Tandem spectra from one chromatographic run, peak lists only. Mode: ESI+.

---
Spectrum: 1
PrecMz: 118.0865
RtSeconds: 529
peaks:
- {m_z: 116.9690, abundance: 49}
- {m_z: 117.9653, abundance: 69}
- {m_z: 118.0621, abundance: 87}
- {m_z: 118.0865, abundance: 999}

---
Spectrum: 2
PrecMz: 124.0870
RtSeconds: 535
peaks:
- {m_z: 123.0419, abundance: 95}
- {m_z: 123.0566, abundance: 217}
- {m_z: 123.0891, abundance: 74}
- {m_z: 124.0397, abundance: 999}
- {m_z: 124.0883, abundance: 932}

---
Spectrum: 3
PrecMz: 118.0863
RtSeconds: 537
peaks:
- {m_z: 108.0427, abundance: 125}
- {m_z: 113.0236, abundance: 169}
- {m_z: 118.0877, abundance: 999}

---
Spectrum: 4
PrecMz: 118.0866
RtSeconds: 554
peaks:
- {m_z: 105.5211, abundance: 134}
- {m_z: 118.0861, abundance: 999}

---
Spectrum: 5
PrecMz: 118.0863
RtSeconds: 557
peaks:
- {m_z: 107.0215, abundance: 113}
- {m_z: 118.0862, abundance: 999}

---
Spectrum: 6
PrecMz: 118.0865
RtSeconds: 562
peaks:
- {m_z: 76.9363, abundance: 71}
- {m_z: 98.9553, abundance: 95}
- {m_z: 118.0879, abundance: 999}

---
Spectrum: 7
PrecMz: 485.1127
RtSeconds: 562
peaks:
- {m_z: 105.0368, abundance: 77}
- {m_z: 172.9478, abundance: 88}
- {m_z: 201.0026, abundance: 85}
- {m_z: 290.9329, abundance: 73}
- {m_z: 313.2759, abundance: 108}
- {m_z: 318.0023, abundance: 88}
- {m_z: 339.0860, abundance: 73}
- {m_z: 356.3580, abundance: 96}
- {m_z: 361.2784, abundance: 77}
- {m_z: 383.2628, abundance: 88}
- {m_z: 390.2178, abundance: 119}
- {m_z: 411.1430, abundance: 85}
- {m_z: 420.9745, abundance: 69}
- {m_z: 422.2292, abundance: 150}
- {m_z: 425.3075, abundance: 81}
- {m_z: 425.8052, abundance: 77}
- {m_z: 430.1185, abundance: 85}
- {m_z: 460.1418, abundance: 88}
- {m_z: 462.0110, abundance: 65}
- {m_z: 466.3582, abundance: 65}
- {m_z: 472.7226, abundance: 88}
- {m_z: 485.1102, abundance: 999}

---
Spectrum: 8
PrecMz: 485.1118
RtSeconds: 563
peaks:
- {m_z: 83.0599, abundance: 81}
- {m_z: 111.1112, abundance: 71}
- {m_z: 161.0018, abundance: 81}
- {m_z: 210.9632, abundance: 71}
- {m_z: 220.9377, abundance: 74}
- {m_z: 240.7993, abundance: 81}
- {m_z: 284.0693, abundance: 106}
- {m_z: 292.8917, abundance: 84}
- {m_z: 322.1536, abundance: 81}
- {m_z: 339.2246, abundance: 97}
- {m_z: 349.1724, abundance: 71}
- {m_z: 358.8925, abundance: 103}
- {m_z: 378.1591, abundance: 74}
- {m_z: 410.1215, abundance: 90}
- {m_z: 411.1837, abundance: 71}
- {m_z: 414.1765, abundance: 84}
- {m_z: 416.2759, abundance: 126}
- {m_z: 422.7870, abundance: 77}
- {m_z: 476.2064, abundance: 110}
- {m_z: 482.2493, abundance: 132}
- {m_z: 483.0596, abundance: 71}
- {m_z: 485.1126, abundance: 999}

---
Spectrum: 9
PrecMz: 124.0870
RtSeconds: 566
peaks:
- {m_z: 82.9457, abundance: 50}
- {m_z: 124.0869, abundance: 999}

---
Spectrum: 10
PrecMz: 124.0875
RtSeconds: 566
peaks:
- {m_z: 106.0746, abundance: 49}
- {m_z: 124.0875, abundance: 999}

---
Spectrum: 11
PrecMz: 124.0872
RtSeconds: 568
peaks:
- {m_z: 90.9483, abundance: 64}
- {m_z: 100.0343, abundance: 61}
- {m_z: 115.9616, abundance: 56}
- {m_z: 124.0851, abundance: 999}

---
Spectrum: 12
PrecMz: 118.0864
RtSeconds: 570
peaks:
- {m_z: 110.9547, abundance: 43}
- {m_z: 118.0854, abundance: 999}

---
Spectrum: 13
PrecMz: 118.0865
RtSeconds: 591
peaks:
- {m_z: 76.9324, abundance: 51}
- {m_z: 118.0865, abundance: 999}

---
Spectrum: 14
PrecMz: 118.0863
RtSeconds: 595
peaks:
- {m_z: 94.9418, abundance: 77}
- {m_z: 112.9685, abundance: 66}
- {m_z: 114.9531, abundance: 51}
- {m_z: 118.0878, abundance: 999}

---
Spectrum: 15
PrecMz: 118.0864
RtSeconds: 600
peaks:
- {m_z: 115.9642, abundance: 76}
- {m_z: 118.0863, abundance: 999}

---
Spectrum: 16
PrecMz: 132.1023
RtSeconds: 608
peaks:
- {m_z: 85.9010, abundance: 175}
- {m_z: 86.0973, abundance: 401}
- {m_z: 87.1004, abundance: 111}
- {m_z: 115.9613, abundance: 47}
- {m_z: 132.1037, abundance: 999}

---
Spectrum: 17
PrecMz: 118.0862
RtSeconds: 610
peaks:
- {m_z: 94.9433, abundance: 53}
- {m_z: 104.9342, abundance: 66}
- {m_z: 107.0221, abundance: 57}
- {m_z: 118.0877, abundance: 999}

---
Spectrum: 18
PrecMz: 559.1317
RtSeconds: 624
peaks:
- {m_z: 141.1453, abundance: 32}
- {m_z: 166.1234, abundance: 31}
- {m_z: 176.1550, abundance: 33}
- {m_z: 225.0604, abundance: 45}
- {m_z: 235.2141, abundance: 29}
- {m_z: 253.0679, abundance: 35}
- {m_z: 318.2762, abundance: 35}
- {m_z: 355.0922, abundance: 36}
- {m_z: 371.1025, abundance: 43}
- {m_z: 372.0754, abundance: 40}
- {m_z: 372.0998, abundance: 49}
- {m_z: 373.0969, abundance: 45}
- {m_z: 375.0931, abundance: 51}
- {m_z: 402.1774, abundance: 32}
- {m_z: 415.0711, abundance: 47}
- {m_z: 453.8007, abundance: 31}
- {m_z: 468.8472, abundance: 37}
- {m_z: 470.2554, abundance: 32}
- {m_z: 492.0039, abundance: 39}
- {m_z: 503.1364, abundance: 36}
- {m_z: 522.0329, abundance: 31}
- {m_z: 559.1304, abundance: 999}

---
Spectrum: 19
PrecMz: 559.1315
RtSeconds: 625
peaks:
- {m_z: 118.0788, abundance: 19}
- {m_z: 223.0648, abundance: 34}
- {m_z: 225.0421, abundance: 25}
- {m_z: 226.9471, abundance: 20}
- {m_z: 270.2434, abundance: 18}
- {m_z: 283.0445, abundance: 30}
- {m_z: 289.0143, abundance: 23}
- {m_z: 299.0595, abundance: 27}
- {m_z: 300.0657, abundance: 19}
- {m_z: 301.0587, abundance: 25}
- {m_z: 301.0793, abundance: 21}
- {m_z: 356.0546, abundance: 22}
- {m_z: 357.0761, abundance: 18}
- {m_z: 372.0923, abundance: 20}
- {m_z: 373.0977, abundance: 49}
- {m_z: 389.9785, abundance: 18}
- {m_z: 400.1285, abundance: 23}
- {m_z: 424.9172, abundance: 20}
- {m_z: 428.1003, abundance: 22}
- {m_z: 513.3642, abundance: 24}
- {m_z: 554.9921, abundance: 18}
- {m_z: 559.1298, abundance: 999}

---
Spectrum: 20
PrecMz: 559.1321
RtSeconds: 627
peaks:
- {m_z: 185.9744, abundance: 24}
- {m_z: 225.0550, abundance: 40}
- {m_z: 242.0695, abundance: 28}
- {m_z: 252.0291, abundance: 24}
- {m_z: 281.0513, abundance: 32}
- {m_z: 283.0288, abundance: 27}
- {m_z: 299.0682, abundance: 42}
- {m_z: 300.0628, abundance: 31}
- {m_z: 357.0641, abundance: 27}
- {m_z: 373.0990, abundance: 115}
- {m_z: 384.2378, abundance: 27}
- {m_z: 398.8613, abundance: 28}
- {m_z: 412.3894, abundance: 41}
- {m_z: 473.8203, abundance: 24}
- {m_z: 488.2327, abundance: 24}
- {m_z: 521.1867, abundance: 31}
- {m_z: 538.8052, abundance: 24}
- {m_z: 540.3372, abundance: 28}
- {m_z: 542.9070, abundance: 26}
- {m_z: 556.2231, abundance: 27}
- {m_z: 556.2918, abundance: 47}
- {m_z: 559.1287, abundance: 999}

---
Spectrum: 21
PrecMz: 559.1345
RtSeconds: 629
peaks:
- {m_z: 81.0696, abundance: 57}
- {m_z: 127.0747, abundance: 39}
- {m_z: 218.0516, abundance: 42}
- {m_z: 224.0659, abundance: 46}
- {m_z: 243.1092, abundance: 75}
- {m_z: 321.9216, abundance: 49}
- {m_z: 339.2236, abundance: 36}
- {m_z: 356.0569, abundance: 46}
- {m_z: 357.0699, abundance: 103}
- {m_z: 358.9629, abundance: 38}
- {m_z: 361.0251, abundance: 39}
- {m_z: 373.1024, abundance: 70}
- {m_z: 404.2414, abundance: 39}
- {m_z: 492.8885, abundance: 39}
- {m_z: 498.2373, abundance: 38}
- {m_z: 517.9504, abundance: 41}
- {m_z: 522.9860, abundance: 39}
- {m_z: 545.8218, abundance: 49}
- {m_z: 551.8693, abundance: 64}
- {m_z: 555.5748, abundance: 38}
- {m_z: 557.3073, abundance: 49}
- {m_z: 559.1303, abundance: 999}

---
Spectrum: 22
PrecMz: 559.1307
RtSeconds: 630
peaks:
- {m_z: 137.1317, abundance: 43}
- {m_z: 157.0156, abundance: 49}
- {m_z: 188.9202, abundance: 36}
- {m_z: 209.0089, abundance: 45}
- {m_z: 225.0446, abundance: 95}
- {m_z: 247.0706, abundance: 41}
- {m_z: 275.8898, abundance: 41}
- {m_z: 298.9523, abundance: 65}
- {m_z: 299.3114, abundance: 34}
- {m_z: 333.9479, abundance: 68}
- {m_z: 341.0352, abundance: 41}
- {m_z: 343.2078, abundance: 38}
- {m_z: 354.7756, abundance: 45}
- {m_z: 356.9095, abundance: 50}
- {m_z: 357.0533, abundance: 54}
- {m_z: 374.1195, abundance: 41}
- {m_z: 377.1010, abundance: 52}
- {m_z: 401.7852, abundance: 43}
- {m_z: 460.0164, abundance: 41}
- {m_z: 535.6014, abundance: 54}
- {m_z: 545.5040, abundance: 36}
- {m_z: 559.1268, abundance: 999}

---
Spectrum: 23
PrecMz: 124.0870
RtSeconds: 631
peaks:
- {m_z: 84.0429, abundance: 41}
- {m_z: 124.0871, abundance: 999}

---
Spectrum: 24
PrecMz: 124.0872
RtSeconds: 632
peaks:
- {m_z: 116.9735, abundance: 36}
- {m_z: 124.0878, abundance: 999}

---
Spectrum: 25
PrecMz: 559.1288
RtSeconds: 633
peaks:
- {m_z: 150.9787, abundance: 55}
- {m_z: 226.0487, abundance: 83}
- {m_z: 231.1585, abundance: 53}
- {m_z: 233.9834, abundance: 100}
- {m_z: 240.2665, abundance: 64}
- {m_z: 267.9992, abundance: 122}
- {m_z: 268.9720, abundance: 69}
- {m_z: 294.2710, abundance: 53}
- {m_z: 295.2815, abundance: 47}
- {m_z: 298.1954, abundance: 75}
- {m_z: 324.8997, abundance: 55}
- {m_z: 371.1035, abundance: 61}
- {m_z: 373.0927, abundance: 205}
- {m_z: 409.0911, abundance: 61}
- {m_z: 426.0959, abundance: 80}
- {m_z: 437.1004, abundance: 72}
- {m_z: 442.6649, abundance: 69}
- {m_z: 510.1973, abundance: 80}
- {m_z: 520.3405, abundance: 64}
- {m_z: 526.8217, abundance: 80}
- {m_z: 556.4624, abundance: 58}
- {m_z: 559.1316, abundance: 999}

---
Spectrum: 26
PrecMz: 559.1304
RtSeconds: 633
peaks:
- {m_z: 148.9932, abundance: 77}
- {m_z: 162.9449, abundance: 65}
- {m_z: 185.8928, abundance: 74}
- {m_z: 225.0659, abundance: 71}
- {m_z: 249.1821, abundance: 45}
- {m_z: 267.2893, abundance: 54}
- {m_z: 282.0490, abundance: 60}
- {m_z: 291.2206, abundance: 62}
- {m_z: 298.9698, abundance: 79}
- {m_z: 300.0797, abundance: 77}
- {m_z: 356.9034, abundance: 48}
- {m_z: 360.9205, abundance: 43}
- {m_z: 372.1077, abundance: 43}
- {m_z: 395.2294, abundance: 48}
- {m_z: 417.2981, abundance: 71}
- {m_z: 440.0849, abundance: 71}
- {m_z: 490.8641, abundance: 85}
- {m_z: 491.2450, abundance: 71}
- {m_z: 510.7299, abundance: 54}
- {m_z: 511.0729, abundance: 85}
- {m_z: 559.1332, abundance: 999}

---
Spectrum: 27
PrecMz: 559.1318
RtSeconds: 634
peaks:
- {m_z: 128.9657, abundance: 44}
- {m_z: 172.9934, abundance: 62}
- {m_z: 223.0959, abundance: 48}
- {m_z: 225.0585, abundance: 60}
- {m_z: 227.0287, abundance: 77}
- {m_z: 249.1349, abundance: 73}
- {m_z: 299.2577, abundance: 50}
- {m_z: 362.0289, abundance: 60}
- {m_z: 366.1591, abundance: 52}
- {m_z: 372.1086, abundance: 77}
- {m_z: 373.0881, abundance: 52}
- {m_z: 374.0876, abundance: 58}
- {m_z: 409.9495, abundance: 56}
- {m_z: 478.3949, abundance: 46}
- {m_z: 489.7267, abundance: 46}
- {m_z: 490.2101, abundance: 48}
- {m_z: 498.9868, abundance: 75}
- {m_z: 506.3690, abundance: 48}
- {m_z: 513.9896, abundance: 60}
- {m_z: 539.8006, abundance: 46}
- {m_z: 556.1956, abundance: 56}
- {m_z: 559.1317, abundance: 999}

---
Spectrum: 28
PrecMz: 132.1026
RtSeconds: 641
peaks:
- {m_z: 86.0958, abundance: 999}
- {m_z: 110.0142, abundance: 90}
- {m_z: 113.9656, abundance: 75}
- {m_z: 115.9644, abundance: 158}
- {m_z: 132.1035, abundance: 806}

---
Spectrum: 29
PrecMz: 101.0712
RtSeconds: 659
peaks:
- {m_z: 79.9946, abundance: 80}
- {m_z: 101.0709, abundance: 999}

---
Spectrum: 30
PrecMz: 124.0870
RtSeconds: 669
peaks:
- {m_z: 83.0554, abundance: 44}
- {m_z: 113.0457, abundance: 58}
- {m_z: 116.9706, abundance: 34}
- {m_z: 124.0887, abundance: 999}

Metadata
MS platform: maXis
Method: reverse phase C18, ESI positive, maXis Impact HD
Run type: blank
Title: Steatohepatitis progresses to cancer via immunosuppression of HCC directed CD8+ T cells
